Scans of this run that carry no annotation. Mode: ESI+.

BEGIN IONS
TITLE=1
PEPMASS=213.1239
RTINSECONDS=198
213.126 999
208.003 117
204.921 91
196.112 99
195.114 139
191.095 107
177.060 99
172.934 64
159.998 112
158.907 96
156.926 112
154.989 88
153.102 91
153.069 104
151.944 64
148.919 53
145.012 69
143.972 503
136.903 104
131.904 64
130.908 80
129.023 165
127.007 93
125.961 501
113.992 123
112.009 96
94.981 104
84.929 413
END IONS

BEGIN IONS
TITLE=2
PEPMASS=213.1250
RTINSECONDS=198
213.126 999
197.095 193
195.111 240
185.002 109
183.894 90
179.082 76
176.873 90
164.894 68
164.005 133
158.904 122
157.059 54
148.989 84
146.074 109
145.020 226
143.975 210
138.874 98
130.976 117
127.008 147
125.958 201
122.077 133
111.010 223
90.981 106
84.928 109
82.990 109
END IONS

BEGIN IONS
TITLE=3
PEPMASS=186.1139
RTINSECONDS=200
181.105 83
177.022 80
163.095 999
161.985 97
160.001 104
155.945 85
149.000 99
145.107 85
145.080 255
144.996 97
143.976 224
138.976 76
136.907 94
128.922 90
128.071 125
127.068 331
121.036 83
117.950 85
114.943 125
109.037 87
107.025 94
102.942 111
99.033 194
98.960 78
96.932 73
84.929 222
81.039 83
74.994 158
END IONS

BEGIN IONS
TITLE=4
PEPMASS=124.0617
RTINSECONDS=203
124.062 999
116.945 103
115.938 38
113.934 173
111.991 52
106.037 42
100.922 71
99.920 31
90.919 33
84.929 125
82.951 43
81.904 37
END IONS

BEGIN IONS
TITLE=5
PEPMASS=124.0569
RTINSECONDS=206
124.061 999
117.930 61
114.935 39
113.936 132
96.992 71
84.930 212
82.976 25
78.953 57
END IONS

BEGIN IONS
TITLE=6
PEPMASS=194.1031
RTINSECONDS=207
187.064 263
180.931 186
177.002 199
170.936 167
169.939 199
169.013 154
153.934 327
149.106 179
137.074 237
136.021 173
135.021 999
113.912 173
108.958 192
99.958 397
95.018 250
84.930 256
END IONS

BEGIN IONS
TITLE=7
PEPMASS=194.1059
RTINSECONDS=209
172.994 194
171.933 244
170.931 189
167.015 183
160.019 155
155.952 194
151.073 244
136.022 244
135.020 999
130.975 250
128.958 144
128.928 228
124.146 183
121.041 128
117.970 205
117.005 183
108.961 255
107.019 294
99.957 250
85.035 244
END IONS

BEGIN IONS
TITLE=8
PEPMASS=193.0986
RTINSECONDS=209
193.098 999
189.013 201
169.941 284
168.934 272
152.947 260
152.040 260
151.925 633
151.015 177
149.991 189
135.058 278
135.020 378
84.928 242
80.958 130
END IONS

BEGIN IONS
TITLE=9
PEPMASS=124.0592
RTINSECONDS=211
124.062 999
105.976 139
97.903 54
84.932 137
83.028 60
END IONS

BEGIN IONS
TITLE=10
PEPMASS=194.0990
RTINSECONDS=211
194.101 999
191.005 46
181.044 60
177.990 35
177.969 34
177.034 31
171.027 37
171.007 45
167.003 31
155.036 38
153.925 32
151.027 54
150.020 58
148.989 45
138.975 41
135.018 329
132.970 35
131.984 44
99.957 47
98.957 38
90.936 35
84.929 52
END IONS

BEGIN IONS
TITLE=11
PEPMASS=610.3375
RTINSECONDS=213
608.026 514
596.602 543
593.760 457
567.021 571
560.985 528
557.790 500
525.425 471
523.872 485
516.935 557
408.900 685
400.780 500
355.182 471
344.910 571
339.169 457
336.002 457
335.971 628
331.813 557
321.163 543
316.836 442
260.933 457
243.809 999
218.031 485
214.939 685
176.050 685
162.897 514
139.088 614
133.991 457
113.936 628
END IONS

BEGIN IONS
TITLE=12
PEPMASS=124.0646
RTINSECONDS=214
124.061 999
114.943 62
113.937 97
105.012 104
99.919 115
84.938 97
80.027 41
END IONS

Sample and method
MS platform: maXis
This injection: run type: blank
Title: 20200205 FecalKit LCMS Evaluation
Keywords: fecal, swabs
